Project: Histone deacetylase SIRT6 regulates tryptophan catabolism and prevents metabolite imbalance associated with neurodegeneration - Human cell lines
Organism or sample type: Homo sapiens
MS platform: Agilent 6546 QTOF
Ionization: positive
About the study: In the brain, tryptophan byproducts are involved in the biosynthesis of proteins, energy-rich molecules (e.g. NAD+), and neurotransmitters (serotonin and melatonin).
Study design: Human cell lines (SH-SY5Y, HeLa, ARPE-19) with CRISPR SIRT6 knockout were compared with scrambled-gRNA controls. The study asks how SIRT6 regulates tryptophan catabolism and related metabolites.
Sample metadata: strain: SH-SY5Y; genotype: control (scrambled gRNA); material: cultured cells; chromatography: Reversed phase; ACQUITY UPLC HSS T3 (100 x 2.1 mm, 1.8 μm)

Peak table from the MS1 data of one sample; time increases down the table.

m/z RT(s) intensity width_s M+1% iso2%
460.311 978 1.5e4 15 - -
642.514 979 6.4e4 16 36 11
635.412 979 4.6e4 15 - -
591.386 980 5.8e4 16 30 14
598.487 982 1.0e5 16 - -
470.325 982 1.9e4 5 - -
547.360 983 6.3e4 16 - -
528.436 983 5.4e4 11 16 -
556.465 983 1.6e4 16 - -
503.333 984 7.1e4 16 26 14
489.365 984 5.2e4 16 - -
459.307 985 5.8e4 15 - -
450.414 985 2.5e4 18 32 -
380.363 985 1.7e4 16 - -
480.425 987 6.5e4 9 31 -
485.381 987 5.5e4 8 27 -
351.329 987 4.4e4 16 - -
371.255 987 3.4e4 16 31 -
406.388 987 2.8e4 18 29 -
508.456 987 2.6e4 8 35 -
441.404 987 1.5e4 9 - -
937.743 989 2.6e4 101 - -
913.743 989 2.3e4 115 57 -
197.975 989 1.5e4 95 - -
939.757 989 1.4e4 112 - -
941.776 990 7.5e4 124 66 25
909.713 990 5.4e4 103 63 -
425.286 990 5.2e4 5 - -
417.296 990 4.3e4 5 - -
461.322 990 3.9e4 5 - -
911.727 990 3.6e4 98 55 -
883.697 990 3.6e4 108 62 -
841.687 990 3.6e4 99 53 -
887.728 990 2.4e4 107 45 -
448.362 990 2.3e4 6 - -
885.710 990 2.2e4 108 51 -
935.729 990 2.1e4 103 - -
867.702 990 1.9e4 96 56 -
843.700 990 1.8e4 110 49 -
505.348 990 1.5e4 5 - -
907.698 992 1.8e4 99 59 -
869.717 992 1.8e4 108 55 -
373.270 993 3.1e4 6 - -
226.951 993 2.7e4 167 - -
361.233 993 1.4e4 5 - -
270.221 994 3.8e4 6 - -
158.964 994 3.0e4 169 - -
548.466 995 1.8e4 26 - -
391.283 999 7.6e4 8 32 -
129.987 999 7.1e4 108 - -
464.372 999 5.6e4 9 31 -
803.541 999 2.5e4 8 51 -
429.239 999 2.1e4 8 34 -
881.682 1002 2.0e4 103 - -
326.876 1002 1.6e4 96 - -
265.962 1003 2.5e4 101 - -
270.278 1005 7.3e4 6 - -
441.354 1005 4.0e4 8 26 -
464.430 1005 3.5e4 8 32 -
315.336 1005 1.8e4 5 - -
365.887 1007 1.4e4 90 - -
393.297 1008 1.2e5 9 30 -
416.372 1008 7.2e4 8 25 -
760.576 1009 2.1e4 21 - -
765.531 1009 1.4e4 21 47 -
938.748 1010 1.7e4 100 - -
716.550 1012 5.5e4 21 47 17
721.506 1012 3.5e4 21 46 -
936.732 1012 1.4e4 110 - -
582.206 1013 1.2e5 6 52 41
559.130 1013 8.3e4 6 56 33
554.174 1013 3.3e4 5 52 -
575.104 1013 2.3e4 5 - -
672.524 1014 9.3e4 21 41 -
677.479 1014 5.9e4 20 41 11
284.910 1014 1.6e4 140 - -
693.454 1014 1.5e4 23 - -
633.453 1017 9.1e4 21 38 10
649.428 1017 2.0e4 20 40 -
236.985 1017 1.4e4 68 - -
605.402 1018 2.8e4 21 33 -
325.270 1020 5.3e4 14 20 -
561.375 1020 3.1e4 19 35 -
429.297 1020 2.6e4 14 27 -
364.341 1022 8.0e4 28 29 -
464.430 1022 3.6e4 13 35 -
517.349 1022 3.2e4 14 35 -
473.323 1022 2.8e4 14 31 -
391.341 1022 1.8e4 14 35 -
385.270 1022 1.8e4 14 - -
334.201 1022 1.4e4 30 - -
508.456 1023 1.7e4 19 40 -
660.576 1027 1.5e4 28 - -
304.299 1028 4.1e4 59 - -
420.404 1029 8.4e4 14 28 -
629.501 1029 5.7e4 23 - -
397.328 1029 2.0e4 8 - -
656.529 1030 9.2e4 16 41 12
736.541 1030 2.3e4 34 - -
102.135 1032 2.1e4 46 - -
586.477 1032 1.8e4 24 - -
186.221 1033 4.9e4 167 - -
516.425 1033 3.3e4 11 39 -
574.539 1033 1.4e4 30 - -
732.222 1034 2.6e4 13 70 54
832.633 1034 1.9e4 5 - -
467.413 1035 6.8e4 18 19 -
348.347 1035 6.8e4 10 21 -
511.439 1035 5.4e4 16 21 -
118.122 1035 1.9e4 30 - -
536.487 1035 1.7e4 13 - -
516.534 1035 1.7e4 23 - -
753.637 1035 1.6e4 13 - -
265.085 1035 1.6e4 18 - -
864.763 1037 1.2e5 13 64 -
906.773 1037 1.1e5 13 59 -
554.461 1037 1.0e5 15 37 10
934.802 1037 9.3e4 11 58 -
866.776 1037 7.1e4 10 51 19
598.487 1037 6.3e4 15 37 -
958.804 1037 5.6e4 13 70 -
237.053 1037 5.4e4 10 - -
227.024 1037 5.0e4 8 - -
740.674 1037 4.9e4 10 46 -
904.759 1037 4.8e4 13 67 -
642.514 1037 4.3e4 14 36 -
930.774 1037 4.2e4 13 61 -
788.608 1037 3.9e4 8 49 -
951.824 1037 3.5e4 9 74 33
738.660 1037 3.1e4 10 42 -
686.540 1037 2.5e4 15 45 -
948.785 1037 2.5e4 11 62 -
925.814 1037 2.4e4 9 70 -
918.808 1037 2.4e4 11 62 46
794.683 1037 2.3e4 10 62 -
767.656 1037 2.1e4 10 - -
862.747 1037 2.0e4 10 65 -
875.615 1037 2.0e4 9 75 -
946.772 1037 1.9e4 14 67 -
794.568 1037 1.9e4 10 - -
203.949 1037 1.8e4 8 - -
877.761 1037 1.8e4 13 72 51
730.562 1037 1.7e4 19 - -
946.803 1037 1.7e4 11 - -
764.674 1037 1.7e4 11 - -
796.697 1037 1.6e4 10 - -
974.801 1037 1.6e4 11 66 -
822.713 1037 1.5e4 10 61 -
824.728 1037 1.5e4 10 - -
977.846 1037 1.5e4 9 - -
880.758 1037 1.5e4 11 65 -
765.532 1037 1.5e4 9 - -
561.411 1037 1.4e4 6 - -
924.782 1037 1.4e4 10 - -
59.060 1038 1.2e5 11 - -
127.099 1038 9.5e4 8 - -
710.643 1038 7.8e4 11 47 45
171.185 1038 7.6e4 41 12 -
489.356 1038 7.2e4 8 27 -
892.793 1038 7.1e4 10 59 24
91.123 1038 6.9e4 8 - -
688.607 1038 6.7e4 15 47 15
936.818 1038 6.5e4 10 63 -
960.819 1038 6.4e4 13 59 -
908.786 1038 6.0e4 11 51 -
910.804 1038 5.5e4 10 59 -
890.774 1038 5.5e4 13 61 -
544.456 1038 5.3e4 10 35 -
744.581 1038 5.2e4 6 52 -
754.653 1038 3.9e4 10 50 24
950.800 1038 3.8e4 10 - -
766.688 1038 3.6e4 10 48 -
740.638 1038 3.5e4 10 56 -
748.583 1038 3.4e4 10 42 -
284.206 1038 3.4e4 16 - -
129.097 1038 3.4e4 6 - -
684.627 1038 3.4e4 11 48 -
143.154 1038 3.3e4 28 - -
976.815 1038 3.3e4 10 64 -
726.625 1038 3.1e4 13 54 -
104.023 1038 3.0e4 8 - -
838.745 1038 2.9e4 10 54 -
768.668 1038 2.9e4 10 51 -
770.649 1038 2.8e4 9 54 -
492.403 1038 2.8e4 9 38 -
780.669 1038 2.7e4 11 60 -
850.746 1038 2.5e4 10 61 44
978.832 1038 2.5e4 11 59 51
766.656 1038 2.4e4 10 - -
920.783 1038 2.3e4 11 80 84
790.595 1038 2.2e4 8 - -
791.679 1038 2.1e4 8 - -
765.666 1038 2.1e4 9 - -
229.022 1038 2.0e4 8 - -
752.639 1038 2.0e4 10 - -
836.730 1038 1.9e4 10 63 -
792.675 1038 1.8e4 9 - -
946.788 1038 1.8e4 9 91 -
621.434 1038 1.8e4 8 - -
901.631 1038 1.7e4 9 87 -
